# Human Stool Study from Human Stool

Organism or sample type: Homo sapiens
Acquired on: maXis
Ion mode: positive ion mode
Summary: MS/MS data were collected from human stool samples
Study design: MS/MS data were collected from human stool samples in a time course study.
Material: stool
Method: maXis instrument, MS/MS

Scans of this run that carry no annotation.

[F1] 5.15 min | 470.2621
<peaks>
120.0828 | 6,
126.0915 | 10,
156.0730 | 8,
166.0845 | 12,
178.0859 | 11,
180.1007 | 11,
194.0762 | 7,
197.1241 | 6,
199.1783 | 11,
227.0979 | 8,
227.1734 | 8,
229.1678 | 7,
242.1128 | 7,
272.1501 | 7,
285.1604 | 10,
328.1779 | 8,
344.1681 | 7,
345.1775 | 100,
346.1794 | 27,
347.1795 | 11,
468.2234 | 9,
470.2605 | 53
</peaks>

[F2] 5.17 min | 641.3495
<peaks>
110.0698 | 10,
180.1028 | 16,
184.0708 | 10,
196.0890 | 11,
210.1042 | 12,
217.1139 | 10,
287.0904 | 11,
305.1558 | 15,
377.1437 | 10,
439.1457 | 13,
439.2219 | 13,
448.2219 | 13,
466.2306 | 20,
467.2262 | 19,
484.2397 | 100,
485.2415 | 18,
498.2578 | 27,
502.2899 | 10,
591.3083 | 22,
638.2768 | 11,
639.2579 | 10,
641.3401 | 14
</peaks>

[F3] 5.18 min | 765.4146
<peaks>
155.0677 | 10,
155.0868 | 8,
166.0894 | 10,
168.1060 | 9,
175.0834 | 9,
177.1128 | 11,
210.1116 | 15,
217.1192 | 9,
299.1370 | 9,
303.1670 | 9,
305.1499 | 10,
409.1477 | 8,
459.2175 | 9,
481.2582 | 15,
529.1512 | 9,
585.1259 | 9,
671.8569 | 9,
747.2772 | 9,
762.3932 | 13,
762.9175 | 19,
763.4216 | 22,
765.4127 | 100
</peaks>

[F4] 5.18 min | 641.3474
<peaks>
120.0822 | 11,
126.0862 | 9,
136.0780 | 9,
166.0798 | 17,
180.1009 | 19,
185.1675 | 9,
221.1348 | 11,
229.1177 | 9,
229.1527 | 9,
230.1509 | 10,
243.1265 | 9,
284.0908 | 10,
301.1530 | 13,
303.1724 | 17,
305.1836 | 11,
466.2270 | 15,
467.2289 | 17,
484.2400 | 100,
485.2400 | 37,
498.2532 | 29,
500.2546 | 12,
591.3146 | 20
</peaks>

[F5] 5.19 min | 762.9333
<peaks>
133.0851 | 100,
133.1067 | 54,
137.0632 | 54,
177.1075 | 70,
182.0995 | 53,
229.1562 | 53,
233.1295 | 55,
263.1410 | 57,
267.1213 | 52,
327.0439 | 63,
393.2101 | 84,
419.2047 | 63,
423.1858 | 63,
447.2137 | 51,
502.1210 | 53,
512.2333 | 65,
521.7108 | 51,
532.2238 | 73,
544.6401 | 51,
569.3046 | 58,
575.2356 | 49,
647.7634 | 66
</peaks>

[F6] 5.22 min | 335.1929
<peaks>
87.9760 | 4,
122.0942 | 5,
124.0125 | 4,
126.0897 | 4,
136.0760 | 21,
137.0817 | 7,
150.0900 | 5,
151.8553 | 4,
156.0380 | 4,
164.1091 | 8,
168.0977 | 6,
190.1203 | 4,
191.1067 | 4,
194.1178 | 6,
195.0882 | 8,
210.1113 | 100,
211.1142 | 18,
212.1321 | 4,
220.0523 | 4,
220.1025 | 4,
227.1166 | 4,
308.0553 | 4
</peaks>

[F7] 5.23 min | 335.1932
<peaks>
108.0811 | 6,
118.0690 | 5,
122.0979 | 5,
136.0746 | 39,
150.0862 | 6,
151.0976 | 14,
166.0852 | 6,
175.9850 | 4,
180.0960 | 5,
184.1167 | 4,
192.0133 | 7,
194.1170 | 9,
195.0886 | 9,
210.1114 | 100,
211.1145 | 21,
216.1479 | 5,
233.1137 | 5,
241.0950 | 7,
241.1859 | 5,
245.1611 | 7,
283.1668 | 4,
333.1597 | 10
</peaks>

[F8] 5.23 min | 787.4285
<peaks>
92.0281 | 15,
133.0848 | 21,
147.0721 | 13,
169.0872 | 14,
173.1340 | 15,
215.1379 | 17,
217.1098 | 14,
219.1332 | 13,
227.0982 | 16,
243.1285 | 26,
244.1202 | 15,
291.1259 | 13,
331.1676 | 17,
415.7519 | 13,
481.2635 | 16,
482.2598 | 13,
525.2782 | 13,
534.2479 | 13,
724.6401 | 14,
784.9155 | 15,
785.3948 | 14,
787.4301 | 100
</peaks>

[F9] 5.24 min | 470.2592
<peaks>
110.0701 | 15,
120.0823 | 18,
123.0514 | 18,
156.0764 | 19,
159.0835 | 13,
166.0894 | 16,
194.0804 | 13,
199.1855 | 15,
211.1058 | 13,
266.1118 | 14,
282.1308 | 13,
310.1029 | 18,
329.1198 | 14,
344.1759 | 14,
345.1776 | 100,
346.1831 | 27,
354.1578 | 14,
392.1240 | 13,
468.1773 | 13,
468.2439 | 17,
468.2958 | 13,
470.2568 | 54
</peaks>

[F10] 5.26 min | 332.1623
<peaks>
117.0668 | 16,
119.0907 | 9,
136.0785 | 32,
145.0622 | 9,
148.0727 | 14,
174.1083 | 11,
191.0759 | 9,
210.1116 | 100,
210.1543 | 18,
230.1044 | 10,
232.1092 | 61,
241.0904 | 11,
243.1489 | 13,
246.0882 | 10,
257.1102 | 11,
257.1723 | 12,
273.0918 | 14,
279.1341 | 10,
280.1613 | 10,
302.1678 | 21,
330.3319 | 52,
332.1628 | 25
</peaks>

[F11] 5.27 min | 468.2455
<peaks>
108.0832 | 23,
120.0787 | 23,
126.0924 | 35,
150.0896 | 36,
156.0748 | 30,
159.0924 | 22,
163.1109 | 20,
168.1009 | 40,
178.0850 | 21,
180.0995 | 43,
194.1038 | 100,
206.1017 | 24,
211.1403 | 22,
227.1765 | 21,
297.1583 | 45,
301.1605 | 21,
321.1710 | 21,
325.1567 | 38,
326.1634 | 25,
343.1634 | 88,
344.1672 | 43,
468.2456 | 68
</peaks>

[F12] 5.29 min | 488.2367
<peaks>
126.0882 | 7,
129.0612 | 5,
130.0610 | 6,
180.1006 | 13,
186.1317 | 5,
188.0920 | 6,
194.1168 | 5,
197.1224 | 6,
208.1432 | 6,
242.1037 | 5,
243.1642 | 5,
245.1235 | 5,
266.1148 | 5,
303.1241 | 6,
328.1377 | 7,
331.1284 | 6,
345.1414 | 100,
346.1411 | 30,
347.1412 | 5,
353.1283 | 5,
372.1992 | 6,
458.1545 | 6
</peaks>

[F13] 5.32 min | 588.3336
<peaks>
120.0795 | 33,
121.0831 | 7,
129.1010 | 9,
159.0905 | 19,
173.1278 | 40,
201.1202 | 8,
215.1366 | 13,
217.1312 | 7,
227.0989 | 14,
229.1528 | 12,
230.1564 | 7,
233.1656 | 14,
261.1596 | 9,
279.1713 | 16,
284.1658 | 7,
329.1501 | 11,
343.1632 | 100,
344.1709 | 45,
345.1737 | 8,
363.0910 | 7,
466.2347 | 20,
467.2367 | 9
</peaks>

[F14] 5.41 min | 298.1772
<peaks>
124.0764 | 16,
126.0922 | 34,
136.0726 | 29,
152.0693 | 18,
160.0742 | 21,
166.0860 | 69,
178.0837 | 27,
180.1014 | 39,
194.0853 | 16,
197.1068 | 18,
198.1148 | 20,
211.1212 | 36,
212.1264 | 25,
213.1371 | 28,
225.1385 | 36,
226.1426 | 19,
269.1299 | 19,
270.1358 | 34,
271.1426 | 25,
272.1511 | 38,
285.1566 | 100,
286.1614 | 28
</peaks>

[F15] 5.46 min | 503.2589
<peaks>
116.0712 | 16,
126.0923 | 16,
129.1027 | 19,
155.1151 | 19,
159.1096 | 17,
173.1280 | 14,
180.1016 | 20,
199.1777 | 41,
200.0731 | 16,
210.1135 | 25,
214.1133 | 19,
216.0986 | 13,
241.0011 | 15,
254.0281 | 13,
263.1794 | 19,
288.1978 | 14,
309.1575 | 14,
319.1610 | 15,
328.1718 | 15,
346.1485 | 26,
347.1548 | 15,
503.2572 | 100
</peaks>

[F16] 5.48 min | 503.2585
<peaks>
110.0713 | 17,
120.0823 | 21,
130.0628 | 16,
136.0750 | 16,
166.0847 | 18,
173.1280 | 19,
180.1013 | 17,
181.1046 | 19,
195.0838 | 15,
210.1120 | 27,
220.1075 | 27,
229.0962 | 16,
246.1198 | 16,
263.1310 | 18,
272.1752 | 16,
331.1140 | 15,
343.1945 | 18,
345.1426 | 32,
346.1520 | 32,
361.1240 | 17,
472.2428 | 18,
503.2587 | 100
</peaks>

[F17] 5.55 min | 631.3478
<peaks>
110.0685 | 18,
120.0805 | 28,
129.0664 | 16,
129.1020 | 26,
136.0759 | 15,
180.0994 | 26,
187.1041 | 16,
196.0984 | 17,
215.1384 | 14,
233.1631 | 23,
240.0906 | 21,
263.1361 | 100,
264.1341 | 15,
265.1407 | 19,
303.1703 | 19,
345.1814 | 15,
351.1305 | 14,
368.1608 | 17,
423.1234 | 21,
472.2998 | 15,
509.1971 | 21,
596.3346 | 18
</peaks>

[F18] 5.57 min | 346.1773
<peaks>
118.9908 | 7,
120.0864 | 7,
146.0257 | 15,
150.0917 | 10,
162.1096 | 9,
171.1171 | 13,
175.9849 | 9,
178.0955 | 7,
207.1018 | 7,
209.1250 | 8,
210.1006 | 10,
214.0552 | 7,
215.1759 | 7,
227.1066 | 8,
233.1543 | 8,
243.1390 | 13,
246.1257 | 100,
247.1294 | 12,
257.1323 | 8,
261.0517 | 7,
295.1349 | 7,
346.1760 | 63
</peaks>

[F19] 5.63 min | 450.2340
<peaks>
100.0746 | 4,
110.0712 | 7,
120.0808 | 7,
128.0695 | 13,
160.0735 | 8,
161.1342 | 6,
164.0681 | 4,
250.1059 | 10,
251.1137 | 8,
255.2076 | 7,
273.2204 | 5,
310.1282 | 12,
311.1280 | 6,
325.1517 | 100,
326.1557 | 20,
327.1541 | 5,
406.3001 | 4,
429.3135 | 5,
430.3277 | 64,
431.3294 | 24,
432.3293 | 10,
450.2282 | 11
</peaks>

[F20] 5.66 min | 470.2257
<peaks>
106.8624 | 8,
120.0813 | 12,
124.0745 | 7,
129.0998 | 7,
135.0591 | 8,
138.0928 | 10,
146.0504 | 7,
177.0310 | 7,
180.0963 | 11,
200.1209 | 7,
212.1372 | 7,
266.1024 | 9,
297.1603 | 7,
316.1213 | 7,
345.1431 | 100,
346.1459 | 18,
347.1523 | 8,
348.1650 | 10,
352.1747 | 7,
403.7143 | 8,
404.6734 | 8,
462.0648 | 7
</peaks>

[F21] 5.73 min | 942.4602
<peaks>
125.0705 | 25,
159.0891 | 33,
183.1111 | 29,
242.1448 | 56,
243.1317 | 84,
256.1436 | 31,
257.1451 | 24,
260.1619 | 30,
284.1346 | 36,
285.1408 | 24,
301.1584 | 24,
315.1425 | 32,
412.1965 | 93,
413.2038 | 27,
446.2382 | 32,
526.2501 | 26,
543.2867 | 100,
544.2938 | 43,
708.3281 | 27,
779.4052 | 26,
807.3899 | 67,
808.3929 | 55
</peaks>

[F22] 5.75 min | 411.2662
<peaks>
130.0662 | 19,
149.0946 | 11,
157.0995 | 15,
180.1007 | 11,
185.0722 | 21,
195.8075 | 11,
243.1650 | 12,
248.0871 | 10,
274.0587 | 11,
281.1160 | 12,
282.9888 | 11,
284.1871 | 11,
295.1887 | 14,
296.6762 | 11,
314.2003 | 13,
337.1256 | 11,
345.1362 | 13,
351.2434 | 11,
352.2441 | 13,
352.6509 | 12,
393.2494 | 11,
411.2691 | 100
</peaks>

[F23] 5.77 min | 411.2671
<peaks>
119.0556 | 6,
120.0794 | 8,
126.0926 | 7,
130.0641 | 8,
150.0525 | 6,
151.1124 | 8,
154.0871 | 6,
188.0697 | 11,
203.0581 | 7,
211.0780 | 7,
229.1520 | 6,
231.1331 | 6,
253.1297 | 9,
292.3135 | 6,
298.1401 | 6,
300.1513 | 6,
320.0766 | 6,
351.2452 | 19,
363.1825 | 6,
375.1531 | 8,
409.1112 | 7,
411.2677 | 100
</peaks>

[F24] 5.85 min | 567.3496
<peaks>
180.0999 | 24,
210.1149 | 19,
245.1672 | 17,
257.1621 | 22,
285.1066 | 18,
285.1632 | 17,
287.1734 | 15,
299.1753 | 36,
300.1786 | 49,
301.1797 | 18,
302.1386 | 16,
385.1525 | 21,
422.2384 | 24,
423.2520 | 18,
424.2550 | 100,
425.2580 | 25,
438.2337 | 15,
463.7660 | 14,
498.8609 | 16,
549.3353 | 51,
550.3502 | 30,
565.3663 | 30
</peaks>

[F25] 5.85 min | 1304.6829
<peaks>
195.1104 | 30,
212.1019 | 30,
219.1536 | 28,
341.1789 | 29,
342.1877 | 31,
401.2176 | 31,
420.2214 | 34,
430.2470 | 31,
438.2323 | 79,
517.2772 | 32,
533.3166 | 33,
535.2769 | 86,
614.3359 | 33,
632.3390 | 70,
662.8668 | 35,
706.3549 | 26,
729.3895 | 100,
730.3865 | 66,
852.4557 | 29,
1024.5267 | 39,
1025.5179 | 40,
1172.5994 | 33
</peaks>

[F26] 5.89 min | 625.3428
<peaks>
126.0955 | 27,
136.0825 | 30,
159.0899 | 22,
168.0984 | 27,
178.0862 | 29,
180.1013 | 29,
274.0986 | 22,
288.1024 | 21,
301.1475 | 26,
303.1674 | 45,
319.1631 | 24,
343.1741 | 25,
377.1694 | 26,
452.2123 | 22,
455.9736 | 36,
468.2356 | 36,
477.9958 | 25,
485.2495 | 23,
540.0151 | 23,
593.3345 | 22,
622.0197 | 100,
623.0305 | 39
</peaks>

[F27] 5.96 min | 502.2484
<peaks>
121.0768 | 17,
143.0792 | 18,
164.0638 | 17,
169.1023 | 16,
177.1229 | 23,
180.1019 | 19,
210.1030 | 21,
221.1676 | 18,
224.1024 | 23,
256.7494 | 17,
283.1199 | 17,
300.1168 | 16,
304.0969 | 16,
304.1801 | 18,
317.1476 | 16,
329.1370 | 17,
345.1397 | 100,
346.1470 | 30,
347.1576 | 39,
348.1750 | 16,
359.1518 | 30,
484.2449 | 18
</peaks>

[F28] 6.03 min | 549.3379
<peaks>
129.0996 | 2,
168.1070 | 3,
187.0997 | 2,
235.1380 | 2,
240.1585 | 2,
261.1098 | 2,
271.1383 | 2,
285.1601 | 3,
291.1847 | 3,
298.7238 | 2,
299.1724 | 50,
300.1795 | 100,
301.1842 | 34,
302.1863 | 7,
424.2549 | 14,
425.2607 | 31,
426.2711 | 11,
427.2746 | 6,
471.1443 | 2,
533.3130 | 2,
547.3495 | 4,
549.3373 | 39
</peaks>

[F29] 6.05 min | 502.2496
<peaks>
99.0936 | 10,
120.0827 | 11,
123.0775 | 13,
130.9576 | 10,
133.1057 | 11,
152.0680 | 10,
162.1067 | 16,
163.1485 | 15,
166.0495 | 12,
175.0983 | 9,
180.0981 | 16,
212.0639 | 9,
227.1134 | 9,
272.1078 | 11,
285.1201 | 10,
322.2888 | 10,
327.1270 | 11,
345.1421 | 100,
346.1422 | 30,
347.1508 | 11,
375.2609 | 10,
485.2977 | 12
</peaks>

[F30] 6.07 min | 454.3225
<peaks>
110.0723 | 18,
112.0879 | 18,
135.1167 | 16,
147.0368 | 12,
156.0762 | 50,
168.0993 | 14,
171.1185 | 13,
181.0476 | 14,
182.0538 | 14,
183.1106 | 13,
187.1466 | 13,
199.1489 | 12,
226.0547 | 12,
227.0612 | 12,
231.1440 | 13,
316.1916 | 12,
325.1507 | 12,
338.2114 | 12,
406.3033 | 16,
408.3233 | 34,
409.3068 | 14,
454.3233 | 100
</peaks>

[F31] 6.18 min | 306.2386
<peaks>
107.0777 | 8,
125.1099 | 8,
135.1184 | 9,
148.0694 | 9,
152.9342 | 9,
159.0673 | 10,
163.1151 | 9,
167.1046 | 10,
169.0993 | 9,
171.1163 | 9,
182.1066 | 10,
194.0256 | 9,
196.0549 | 9,
201.1530 | 10,
209.0898 | 9,
227.8880 | 10,
241.0984 | 10,
271.1342 | 11,
279.0962 | 13,
283.8952 | 10,
284.1129 | 9,
306.2380 | 100
</peaks>

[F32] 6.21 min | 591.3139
<peaks>
180.1019 | 12,
224.0499 | 16,
246.1275 | 9,
283.1102 | 9,
297.1203 | 22,
299.1335 | 40,
300.1371 | 14,
301.1601 | 12,
337.0945 | 9,
348.1991 | 13,
446.2101 | 12,
462.1947 | 12,
464.2122 | 100,
465.2193 | 66,
466.2282 | 91,
466.2920 | 9,
467.2310 | 27,
468.2383 | 10,
572.2512 | 9,
574.4358 | 9,
589.2916 | 15,
591.3150 | 16
</peaks>

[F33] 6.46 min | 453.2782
<peaks>
105.0597 | 10,
116.0720 | 11,
147.1145 | 16,
160.0397 | 12,
166.0854 | 14,
168.0998 | 14,
185.1232 | 14,
201.1624 | 14,
207.1321 | 10,
229.1645 | 10,
258.1757 | 10,
280.1478 | 14,
311.0417 | 10,
311.1784 | 10,
330.1447 | 10,
331.1248 | 12,
361.1007 | 15,
389.6599 | 12,
393.2569 | 25,
394.2636 | 11,
396.2065 | 10,
453.2772 | 100
</peaks>

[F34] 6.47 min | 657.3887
<peaks>
123.0425 | 18,
124.0789 | 22,
133.0840 | 20,
159.0944 | 29,
168.1064 | 21,
170.0864 | 16,
187.1107 | 15,
187.1371 | 17,
201.1201 | 21,
215.1376 | 29,
242.1491 | 21,
257.1247 | 19,
263.1396 | 100,
264.1385 | 24,
327.1286 | 15,
328.2245 | 19,
337.1423 | 15,
353.1724 | 15,
370.2054 | 17,
457.2663 | 16,
483.2915 | 20,
512.2648 | 18
</peaks>

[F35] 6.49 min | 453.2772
<peaks>
105.0676 | 15,
132.1019 | 8,
135.1153 | 8,
147.1186 | 14,
157.0633 | 9,
198.1139 | 13,
198.1398 | 8,
211.0577 | 8,
239.0569 | 10,
243.2084 | 9,
295.1478 | 8,
301.1300 | 8,
324.2257 | 9,
345.1826 | 13,
348.0783 | 8,
351.2380 | 9,
393.2573 | 21,
394.2540 | 9,
395.2742 | 8,
443.0690 | 8,
451.2600 | 10,
453.2778 | 100
</peaks>

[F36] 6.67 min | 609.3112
<peaks>
126.0912 | 8,
133.0825 | 7,
150.0900 | 16,
166.0795 | 9,
168.0976 | 28,
180.0943 | 13,
275.1668 | 12,
293.1778 | 26,
301.1445 | 10,
317.1376 | 41,
318.1406 | 10,
331.1560 | 27,
347.1982 | 7,
359.1514 | 8,
413.7162 | 7,
456.2408 | 9,
466.2249 | 11,
468.2262 | 8,
484.2314 | 100,
485.2383 | 38,
486.2373 | 9,
609.3139 | 11
</peaks>

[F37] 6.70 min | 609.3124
<peaks>
133.0815 | 12,
166.0900 | 13,
168.0993 | 20,
169.0995 | 11,
177.1071 | 10,
214.1054 | 7,
275.1718 | 15,
293.1759 | 15,
299.1276 | 16,
302.1505 | 8,
317.1419 | 39,
318.1434 | 11,
331.1557 | 29,
332.1574 | 14,
422.2215 | 8,
470.2180 | 8,
484.2325 | 100,
485.2308 | 39,
486.2469 | 16,
530.2849 | 8,
593.3237 | 14,
609.3091 | 16
</peaks>

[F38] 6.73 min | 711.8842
<peaks>
102.0658 | 13,
124.0789 | 11,
132.1477 | 8,
133.0829 | 33,
144.0762 | 11,
146.0901 | 18,
148.0455 | 7,
166.0824 | 11,
175.0939 | 10,
177.1033 | 16,
180.0996 | 9,
182.0771 | 10,
210.1113 | 7,
279.1253 | 100,
280.1284 | 23,
299.1356 | 8,
357.0973 | 7,
437.2156 | 9,
446.3311 | 20,
447.3411 | 9,
447.4194 | 8,
521.7550 | 9
</peaks>

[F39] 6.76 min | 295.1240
<peaks>
91.0542 | 7,
98.9854 | 8,
103.0513 | 16,
107.0476 | 100,
110.0680 | 10,
119.0796 | 9,
121.0613 | 79,
122.0645 | 18,
131.0476 | 10,
133.0643 | 9,
140.9935 | 7,
144.1104 | 7,
145.0623 | 10,
147.0766 | 44,
149.0567 | 37,
160.1052 | 7,
171.0775 | 15,
173.0571 | 24,
187.0717 | 17,
198.0385 | 7,
213.0949 | 10,
264.0581 | 11
</peaks>

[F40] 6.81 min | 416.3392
<peaks>
122.0547 | 10,
133.0994 | 11,
150.0893 | 13,
161.1271 | 13,
166.0840 | 17,
169.1002 | 10,
184.1128 | 22,
209.1733 | 11,
221.1290 | 11,
242.1151 | 21,
253.1909 | 15,
260.0431 | 13,
260.0816 | 10,
273.2120 | 13,
278.1239 | 12,
288.1191 | 18,
322.1200 | 11,
329.1467 | 11,
333.0674 | 12,
348.0474 | 11,
398.3328 | 12,
416.3435 | 100
</peaks>

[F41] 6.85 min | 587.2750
<peaks>
133.0938 | 13,
166.0842 | 17,
188.1047 | 13,
213.0667 | 16,
241.0821 | 13,
255.1385 | 17,
274.1284 | 13,
278.2403 | 14,
289.1339 | 15,
293.1700 | 16,
297.1129 | 38,
298.1236 | 25,
299.1319 | 66,
300.1367 | 17,
301.1778 | 16,
322.2666 | 14,
343.1194 | 14,
417.4738 | 14,
464.2120 | 17,
584.3154 | 15,
585.2573 | 28,
587.2718 | 100
</peaks>

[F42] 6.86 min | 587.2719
<peaks>
120.0819 | 14,
139.0402 | 10,
155.0689 | 11,
201.1335 | 16,
202.0789 | 12,
229.1514 | 14,
255.1406 | 19,
263.1348 | 10,
281.1156 | 14,
297.1115 | 12,
298.1169 | 15,
299.1315 | 100,
299.1776 | 11,
300.1378 | 26,
301.1353 | 10,
343.1165 | 10,
399.7982 | 10,
462.1984 | 19,
470.2487 | 17,
572.3671 | 11,
585.2516 | 16,
587.2727 | 74
</peaks>

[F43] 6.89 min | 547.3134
<peaks>
110.0703 | 3,
145.0938 | 3,
150.0866 | 3,
177.0630 | 3,
180.0967 | 4,
206.1225 | 2,
243.1425 | 5,
255.1432 | 39,
256.1441 | 8,
257.1591 | 4,
271.1360 | 3,
271.1991 | 3,
300.1753 | 5,
404.2096 | 4,
422.1092 | 3,
422.2320 | 100,
422.3250 | 5,
423.2350 | 29,
423.2998 | 4,
424.2399 | 6,
545.3332 | 6,
547.3141 | 23
</peaks>

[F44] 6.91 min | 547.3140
<peaks>
126.0884 | 5,
136.0685 | 4,
186.0903 | 3,
205.1705 | 3,
243.1193 | 3,
255.1422 | 56,
256.1422 | 12,
257.1563 | 5,
271.1389 | 8,
272.1362 | 4,
291.1817 | 3,
330.1089 | 3,
362.2150 | 4,
363.2190 | 4,
405.2161 | 4,
422.2326 | 100,
423.2351 | 25,
423.3511 | 3,
424.2430 | 12,
425.2583 | 5,
544.6858 | 4,
547.3152 | 22
</peaks>

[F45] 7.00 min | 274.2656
<peaks>
99.9845 | 5,
102.0909 | 5,
106.0845 | 10,
110.1093 | 6,
111.0869 | 5,
124.1186 | 6,
129.9430 | 7,
137.0597 | 5,
140.9958 | 5,
144.0874 | 5,
156.0699 | 5,
163.0419 | 5,
174.1146 | 5,
175.0207 | 5,
177.0078 | 5,
193.9635 | 6,
205.1478 | 5,
239.1670 | 6,
251.0980 | 5,
256.2581 | 15,
257.2566 | 8,
274.2675 | 100
</peaks>

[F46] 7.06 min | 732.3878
<peaks>
120.0783 | 14,
180.0973 | 12,
185.1560 | 9,
279.1257 | 100,
280.1301 | 42,
284.1091 | 9,
327.0796 | 9,
371.2486 | 18,
421.2082 | 9,
422.7366 | 10,
450.0854 | 10,
463.0862 | 9,
476.9231 | 9,
488.3411 | 13,
489.3489 | 12,
521.7739 | 11,
548.1708 | 9,
578.2502 | 10,
619.2414 | 10,
632.3187 | 9,
643.3765 | 9,
714.4497 | 10
</peaks>

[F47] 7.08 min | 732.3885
<peaks>
146.0932 | 12,
155.1376 | 11,
182.0747 | 10,
187.1194 | 10,
205.0994 | 13,
227.8804 | 10,
245.0869 | 11,
263.1452 | 10,
276.1250 | 11,
279.1261 | 100,
280.1378 | 20,
281.1718 | 10,
300.1225 | 10,
333.2158 | 13,
378.1910 | 13,
420.2124 | 11,
488.3340 | 14,
495.1302 | 11,
519.3114 | 10,
534.6611 | 10,
543.2349 | 10,
730.2779 | 13
</peaks>

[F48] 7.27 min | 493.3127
<peaks>
95.0571 | 9,
109.0328 | 9,
110.0719 | 12,
120.0766 | 10,
125.0548 | 12,
141.0625 | 100,
145.0978 | 10,
149.0918 | 9,
181.1531 | 9,
185.1261 | 10,
189.1231 | 17,
203.1380 | 12,
229.0730 | 9,
267.7339 | 10,
337.0121 | 10,
367.1742 | 10,
393.0817 | 21,
407.1202 | 9,
433.2973 | 27,
434.2970 | 17,
491.3154 | 10,
493.3158 | 95
</peaks>

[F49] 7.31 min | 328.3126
<peaks>
97.0980 | 6,
117.0670 | 5,
123.1199 | 6,
146.0574 | 5,
158.9188 | 5,
159.0917 | 5,
161.1265 | 8,
171.1116 | 6,
181.0117 | 7,
186.2148 | 12,
188.1577 | 12,
213.0375 | 6,
214.1076 | 6,
242.0966 | 5,
255.1017 | 6,
263.9071 | 5,
267.0908 | 7,
270.2266 | 8,
285.1572 | 7,
291.0160 | 5,
326.2645 | 5,
328.3112 | 100
</peaks>

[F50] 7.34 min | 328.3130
<peaks>
109.0969 | 8,
117.0713 | 7,
120.0189 | 6,
158.0605 | 6,
163.0295 | 6,
169.0948 | 6,
170.1502 | 15,
170.1717 | 6,
186.2150 | 10,
188.1588 | 24,
195.1213 | 6,
202.8711 | 6,
208.0857 | 14,
215.1228 | 7,
223.0961 | 6,
256.0901 | 6,
265.0450 | 6,
269.0990 | 8,
286.2840 | 6,
300.0472 | 6,
303.2786 | 6,
328.3137 | 100
</peaks>

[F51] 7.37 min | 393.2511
<peaks>
107.0809 | 38,
110.0726 | 15,
119.0859 | 19,
133.0941 | 26,
147.1123 | 20,
155.0672 | 25,
161.1330 | 28,
177.1229 | 14,
185.1318 | 14,
215.1732 | 31,
233.1770 | 14,
239.1310 | 14,
261.1733 | 14,
262.1757 | 15,
267.2076 | 17,
277.1236 | 17,
310.2425 | 14,
313.1890 | 15,
333.2300 | 36,
355.2468 | 17,
391.2411 | 28,
393.2513 | 100
</peaks>

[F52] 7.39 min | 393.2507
<peaks>
121.0993 | 14,
131.0852 | 13,
133.0967 | 14,
137.0504 | 13,
137.0946 | 14,
147.1109 | 30,
149.1271 | 16,
159.1134 | 13,
175.1447 | 18,
199.1418 | 20,
201.1584 | 23,
213.1598 | 35,
215.1739 | 62,
216.1775 | 19,
253.1316 | 17,
261.1776 | 14,
309.2440 | 19,
319.2352 | 17,
327.2611 | 37,
328.2601 | 22,
355.2560 | 17,
393.2507 | 100
</peaks>

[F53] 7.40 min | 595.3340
<peaks>
123.9703 | 11,
167.9230 | 12,
175.1180 | 10,
180.0974 | 100,
207.1055 | 10,
226.9481 | 10,
238.0524 | 10,
271.0716 | 13,
273.1582 | 11,
283.1074 | 12,
299.1350 | 13,
301.1523 | 15,
303.1595 | 24,
304.1663 | 12,
322.2195 | 10,
331.2097 | 11,
341.1287 | 12,
345.1659 | 11,
353.2094 | 10,
470.2494 | 13,
471.2589 | 17,
592.3027 | 10
</peaks>

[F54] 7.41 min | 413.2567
<peaks>
118.0484 | 11,
135.0750 | 7,
143.9914 | 7,
177.0595 | 8,
182.0559 | 7,
185.0283 | 7,
215.0992 | 8,
225.0446 | 8,
253.9724 | 7,
254.2735 | 8,
273.0276 | 18,
277.1349 | 9,
280.2126 | 8,
283.0948 | 7,
288.1809 | 8,
292.2530 | 7,
295.2378 | 7,
333.2158 | 8,
334.2672 | 12,
340.2995 | 8,
363.2239 | 8,
413.2573 | 100
</peaks>

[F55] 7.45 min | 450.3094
<peaks>
109.1017 | 28,
117.0692 | 27,
135.1139 | 38,
141.0625 | 77,
149.1302 | 32,
158.0753 | 60,
171.1110 | 27,
173.1279 | 32,
175.1420 | 28,
201.1539 | 30,
211.1424 | 26,
213.1580 | 28,
215.1749 | 33,
225.1574 | 35,
229.1530 | 52,
243.2025 | 31,
245.1843 | 28,
321.2521 | 30,
337.0135 | 35,
339.2569 | 74,
340.2693 | 33,
414.2915 | 100
</peaks>

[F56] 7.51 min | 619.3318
<peaks>
102.0624 | 9,
120.0820 | 12,
180.0999 | 15,
202.0795 | 47,
203.0803 | 17,
309.1732 | 12,
315.1589 | 100,
316.1647 | 14,
318.1740 | 9,
321.1045 | 13,
327.1584 | 37,
341.2174 | 10,
353.1690 | 9,
360.2002 | 10,
413.9760 | 10,
429.2193 | 10,
455.9724 | 8,
462.2006 | 9,
463.1598 | 9,
525.6140 | 9,
539.9892 | 22,
587.2694 | 10
</peaks>

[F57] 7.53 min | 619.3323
<peaks>
168.0960 | 18,
180.0972 | 15,
187.1096 | 13,
202.0781 | 54,
214.9131 | 13,
235.0965 | 13,
300.1438 | 15,
315.1620 | 100,
327.1593 | 39,
327.1825 | 14,
349.9267 | 13,
351.9598 | 22,
363.1299 | 14,
378.1497 | 14,
415.1727 | 19,
441.6710 | 15,
455.9695 | 24,
465.2370 | 14,
477.9818 | 15,
539.9918 | 47,
617.3391 | 16,
619.3255 | 24
</peaks>

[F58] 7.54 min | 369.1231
<peaks>
117.0310 | 25,
121.1014 | 21,
133.1027 | 19,
135.0743 | 18,
137.0567 | 25,
145.0267 | 100,
149.0576 | 19,
161.0586 | 19,
167.0976 | 18,
173.0570 | 19,
177.0514 | 69,
177.0873 | 20,
178.0493 | 21,
187.1470 | 17,
221.1055 | 20,
250.2048 | 17,
250.2467 | 21,
255.0924 | 18,
276.1685 | 18,
294.1135 | 18,
299.2009 | 18,
323.2915 | 17
</peaks>

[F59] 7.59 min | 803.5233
<peaks>
185.1250 | 6,
246.1680 | 5,
301.1341 | 5,
320.1962 | 5,
333.1688 | 6,
364.2325 | 6,
368.2113 | 5,
392.1132 | 5,
411.2474 | 5,
412.8582 | 5,
413.2550 | 100,
414.2592 | 31,
415.2678 | 11,
426.7884 | 5,
437.1767 | 5,
439.1924 | 6,
476.7931 | 5,
576.2877 | 6,
651.1661 | 5,
743.2376 | 6,
756.8141 | 6,
764.2802 | 5
</peaks>

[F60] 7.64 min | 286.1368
<peaks>
103.0518 | 6,
115.0545 | 17,
128.9821 | 5,
135.0401 | 25,
136.0395 | 7,
143.0463 | 32,
144.0475 | 6,
150.0896 | 6,
151.0962 | 11,
157.0491 | 5,
159.0410 | 9,
171.0394 | 31,
171.0725 | 9,
173.0540 | 13,
174.0614 | 8,
185.0915 | 5,
191.0859 | 5,
193.0197 | 7,
201.0497 | 100,
202.0557 | 29,
204.0365 | 4,
286.1340 | 18
</peaks>
